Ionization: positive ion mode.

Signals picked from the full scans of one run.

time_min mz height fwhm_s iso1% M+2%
1.44 286.985 1.2e1 6 - -
1.45 308.096 1.8e1 4 - -
1.45 467.980 1.3e1 4 - -
1.45 145.013 1.2e1 5 - -
1.46 431.965 1.9e1 4 - -
1.46 104.109 1.7e1 11 - -
1.47 465.973 4.8e1 5 - -
1.47 189.040 2.3e1 5 - -
1.48 125.022 5.0e1 5 - -
1.48 320.147 1.8e1 3 - -
1.48 123.057 1.3e1 3 - -
1.48 244.989 1.3e1 4 - -
1.49 222.064 4.5e1 4 - -
1.49 170.020 2.9e1 3 - -
1.49 123.011 2.8e1 3 - -
1.49 464.986 2.2e1 4 - -
1.50 451.981 2.5e1 5 - -
1.50 643.170 2.3e1 3 - -
1.50 453.980 1.3e1 5 - -
1.50 568.133 1.2e1 4 - -
1.50 447.980 1.2e1 4 - -
1.51 406.149 3.7e1 4 - -
1.51 442.980 3.0e1 5 - -
1.51 673.179 2.6e1 3 - -
1.51 420.979 2.3e1 4 - -
1.51 321.995 2.2e1 4 - -
1.51 391.989 3.7e1 3 - -
1.51 147.032 3.5e1 3 - -
1.51 287.983 3.2e1 4 - -
1.51 175.026 3.0e1 4 - -
1.51 130.052 2.8e1 7 - -
1.51 193.036 2.4e1 4 - -
1.51 189.120 2.0e1 3 - -
1.51 589.077 1.8e1 3 - -
1.52 261.055 3.3e1 5 - -
1.52 147.083 1.1e1 4 - -
1.52 112.006 1.0e1 3 - -
1.53 287.978 2.7e1 6 - -
1.53 127.041 1.0e1 3 - -
1.54 381.079 2.3e1 9 - -
1.55 346.125 2.0e1 4 - -
1.56 188.091 2.0e1 4 - -
1.56 166.075 1.1e1 5 - -
1.57 128.954 3.5e1 8 - -
1.59 365.109 1.9e1 6 - -
1.60 332.136 1.3e1 6 - -
1.62 170.085 2.0e1 6 - -
1.62 277.033 1.1e1 8 - -
1.62 145.934 1.0e1 3 - -
1.63 256.967 1.4e1 5 - -
1.65 143.958 2.8e1 8 - -
1.67 160.110 1.2e1 2 - -
1.70 145.957 1.5e1 5 - -
1.71 128.954 3.8e1 6 - -
1.71 127.043 1.4e1 8 - -
1.71 275.989 1.1e1 4 - -
1.72 182.084 2.1e1 7 - -
1.74 147.049 1.1e1 5 - -
1.75 121.065 1.6e1 5 - -
1.77 114.971 1.7e1 9 - -
1.77 524.204 1.1e1 3 - -
1.78 166.060 2.8e1 8 - -
1.78 117.936 1.7e1 10 - -
1.78 135.942 1.0e1 4 - -
1.79 643.177 2.3e1 5 - -
1.82 145.929 2.0e1 5 - -
1.82 148.064 9.2e0 8 - -
1.83 696.084 2.5e1 3 - -
1.83 645.170 1.8e1 4 - -
1.83 794.074 1.1e1 2 - -
1.84 538.130 2.9e1 4 - -
1.84 292.022 1.9e1 3 - -
1.84 323.584 1.5e1 4 - -
1.84 257.570 1.2e1 4 - -
1.87 241.157 2.7e1 5 - -
1.87 145.014 1.7e1 3 - -
1.87 102.093 1.0e1 6 - -
1.88 229.153 4.2e1 11 - -
1.88 205.037 3.8e1 4 - -
1.89 113.966 4.3e1 13 - -
1.89 409.083 1.9e1 4 - -
1.89 486.115 1.8e1 5 - -
1.89 539.134 1.7e1 5 - -
1.89 357.078 2.3e1 4 - -
1.89 524.193 1.6e1 3 - -
1.90 166.063 4.9e1 3 - -
1.90 189.958 4.7e1 3 - -
1.90 119.051 3.9e1 3 - -
1.90 308.577 2.3e1 3 - -
1.91 217.957 4.7e1 3 - -
1.91 275.562 3.9e1 4 - -
1.91 199.940 2.4e1 2 - -
1.91 219.135 2.4e1 3 - -
1.91 243.051 2.3e1 3 - -
1.91 213.985 2.2e1 4 - -
1.91 159.032 1.8e1 3 - -
1.91 309.096 1.2e1 5 - -
1.92 221.096 1.1e1 4 - -
1.93 218.956 1.4e1 2 - -
1.94 114.072 1.0e1 3 - -
